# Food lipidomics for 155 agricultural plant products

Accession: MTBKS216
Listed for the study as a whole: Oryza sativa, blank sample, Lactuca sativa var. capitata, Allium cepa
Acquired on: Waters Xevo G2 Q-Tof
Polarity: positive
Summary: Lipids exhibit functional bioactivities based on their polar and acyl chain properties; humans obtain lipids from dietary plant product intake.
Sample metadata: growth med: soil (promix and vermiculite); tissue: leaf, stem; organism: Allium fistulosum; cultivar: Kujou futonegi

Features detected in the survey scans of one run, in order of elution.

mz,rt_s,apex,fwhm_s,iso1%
309.0482,33,1.1e3,3,-
188.9602,33,7.3e2,2,-
349.0402,33,2.9e2,1,-
165.0170,33,2.8e2,1,-
249.2052,33,1.3e3,3,-
251.0079,33,2.9e2,3,-
311.0615,33,2.8e2,4,-
359.0070,34,3.8e2,2,-
199.1763,34,2.9e2,2,-
190.9544,34,5.9e2,6,-
149.0431,34,5.5e2,2,-
317.9775,34,4.9e2,2,-
195.1254,34,3.0e2,2,-
131.0504,34,6.9e2,2,-
182.9859,34,5.3e2,4,-
270.2051,34,5.1e2,2,-
226.9679,34,2.8e2,3,-
204.1387,34,2.8e2,4,-
103.9535,34,2.7e2,1,-
163.0257,34,9.0e2,5,-
307.0293,34,4.3e2,2,-
267.1800,34,4.0e2,3,-
190.9649,35,3.6e2,2,-
255.1568,35,3.5e2,3,-
215.1551,35,2.9e2,2,-
171.0857,35,2.8e2,8,-
194.1251,35,6.3e2,5,-
251.0009,35,4.3e2,2,-
253.0357,35,3.8e2,3,-
255.1652,35,3.1e2,2,-
249.2081,35,1.2e3,5,-
207.0871,35,5.8e2,4,-
187.1284,35,3.2e2,2,-
114.0498,35,2.7e2,1,-
268.1934,35,5.3e2,2,-
388.9787,35,2.9e2,5,-
165.0403,36,8.0e2,5,-
257.1906,36,4.5e2,3,-
171.0809,36,3.0e2,4,-
381.0672,36,2.7e2,2,-
205.0694,36,2.7e2,3,-
149.9325,36,9.1e2,3,-
146.9831,36,5.1e2,4,-
136.9566,36,3.8e2,3,-
165.0554,36,3.4e2,3,-
266.9956,36,5.5e2,1,-
104.9828,37,8.1e2,3,-
147.9238,37,7.0e2,2,-
196.9971,37,5.9e2,3,-
147.1164,37,4.6e2,1,-
226.9707,37,3.2e2,3,-
195.1254,37,3.1e2,1,-
149.0239,37,4.0e2,4,-
373.0106,37,3.4e2,1,-
323.1137,37,2.8e2,3,-
225.1968,37,1.3e3,5,-
270.2029,37,7.7e2,4,-
170.1281,37,6.5e2,2,-
114.0443,37,5.3e2,2,-
517.0206,37,3.3e2,3,-
185.1060,37,2.7e2,1,-
144.9817,38,1.0e3,4,-
268.1929,38,8.3e2,7,-
274.2784,38,6.0e2,3,-
155.9749,38,5.3e2,5,-
227.1640,38,2.7e2,3,-
176.9894,38,5.5e2,2,-
171.1480,38,4.7e2,3,-
359.0087,38,5.7e2,2,-
249.2103,38,3.1e2,1,-
267.0057,38,5.4e2,4,-
348.9575,38,2.6e2,2,-
103.9568,39,3.9e2,3,-
295.2252,39,5.1e2,2,-
176.9848,39,5.1e2,5,-
373.0084,39,4.7e2,2,-
146.9748,39,2.6e2,2,-
519.0174,39,5.0e2,2,-
226.9656,39,4.2e2,2,-
323.1120,39,3.8e2,4,-
182.9863,39,3.2e2,6,-
123.0810,39,2.9e2,2,-
163.0296,40,4.8e2,1,-
517.0069,40,4.1e2,3,-
251.0052,40,3.4e2,2,-
388.9790,40,6.1e2,2,-
115.0606,40,3.6e2,2,-
118.0871,40,5.5e2,5,-
149.0200,40,5.3e2,4,-
213.1460,40,4.7e2,2,-
225.0929,40,3.1e2,4,-
267.0018,40,4.6e2,3,-
343.2201,40,3.8e2,2,-
165.0405,41,1.4e3,7,-
144.9843,41,8.0e2,5,-
105.9534,41,3.2e2,2,-
149.9298,41,9.5e2,2,-
145.0107,41,4.1e2,2,-
147.0295,41,1.2e3,6,-
197.0004,41,4.8e2,2,-
171.1510,41,4.4e2,3,-
187.1316,41,3.8e2,4,-
170.1313,41,5.4e2,8,-
225.0886,41,2.7e2,2,-
270.2037,42,4.4e2,2,-
225.2014,42,6.9e2,2,-
393.0206,43,3.0e2,4,-
199.1696,43,3.0e2,1,-
517.0227,43,7.3e2,3,-
343.2261,43,5.7e2,3,-
149.1329,43,4.2e2,2,-
146.9802,43,3.9e2,6,-
191.0603,43,3.3e2,1,-
288.2890,44,6.5e2,5,-
388.9793,44,3.9e2,1,-
176.9859,44,3.6e2,3,-
332.2703,44,5.4e2,3,-
181.1240,44,2.7e2,2,-
775.3825,45,4.8e2,4,-
270.2121,45,4.1e2,1,-
298.9689,45,3.1e2,3,-
188.9596,45,6.8e2,4,-
195.1380,45,1.0e3,8,-
147.0345,45,5.3e2,2,-
466.9215,45,4.1e2,2,-
147.0250,45,3.9e2,3,-
775.4093,45,3.7e2,1,-
215.0285,45,3.1e2,3,-
350.8994,45,3.0e2,1,-
445.2973,45,7.6e2,5,-
188.9520,45,3.5e2,4,-
771.4048,45,3.1e2,2,-
266.9968,46,3.2e2,1,-
155.9731,46,8.2e2,1,-
343.2263,46,3.9e2,5,-
150.0431,46,3.2e2,2,-
269.2004,46,1.3e3,5,-
190.9583,46,9.9e2,5,-
144.9874,46,5.9e2,2,-
146.9822,46,5.7e2,5,-
464.9247,46,3.5e2,3,-
386.9686,46,3.1e2,5,-
420.9573,47,5.0e2,3,-
753.4078,47,3.3e2,6,-
446.2924,47,4.9e2,3,-
197.0003,47,7.2e2,5,-
147.0305,47,6.7e2,7,-
155.9758,47,4.4e2,2,-
388.9926,47,3.3e2,2,-
188.9576,47,7.8e2,4,-
149.0267,47,4.8e2,5,-
147.9301,48,8.8e2,5,-
149.9328,48,7.7e2,3,-
187.1354,48,3.5e2,6,-
288.2893,48,8.5e2,7,-
771.4094,48,4.1e2,2,-
237.0463,48,4.1e2,1,-
388.9722,48,3.0e2,2,-
171.1483,48,3.0e2,3,-
289.2872,48,2.8e2,1,-
190.9526,48,3.5e2,3,-
445.2721,48,2.7e2,3,-
149.0440,49,1.3e3,3,-
517.0185,49,5.1e2,1,-
227.0632,49,4.5e2,7,-
812.4306,49,5.9e2,2,-
333.2811,49,4.3e2,3,-
425.0904,49,4.0e2,2,-
170.1257,49,4.8e2,2,-
179.0020,49,3.8e2,3,-
343.2196,49,2.7e2,2,-
182.9828,50,3.3e2,4,-
129.0327,50,4.1e2,2,-
129.0993,50,2.9e2,2,-
293.2116,51,7.7e2,2,-
147.9333,51,5.5e2,5,-
113.0447,51,5.3e2,3,-
266.9913,51,4.4e2,2,-
464.9283,51,8.2e2,3,-
517.0100,51,6.9e2,4,-
269.1951,51,4.5e2,2,-
149.0245,51,2.8e2,4,-
198.0929,51,2.7e2,1,-
144.9878,51,7.2e2,2,-
167.0552,51,5.0e2,2,-
155.9766,51,4.5e2,2,-
230.2466,51,2.6e2,2,-
420.9490,51,4.7e2,4,-
314.2675,52,9.6e2,3,-
812.4362,52,5.6e2,4,61
422.9549,52,5.1e2,2,-
145.0114,52,3.7e2,2,-
275.1985,52,3.4e2,2,-
145.0156,52,6.4e2,2,-
519.0460,52,3.0e2,2,-
215.0212,52,3.0e2,2,-
466.9265,53,8.4e2,6,-
146.9791,53,5.3e2,3,-
422.9451,53,4.7e2,3,-
131.0539,53,3.2e2,10,-
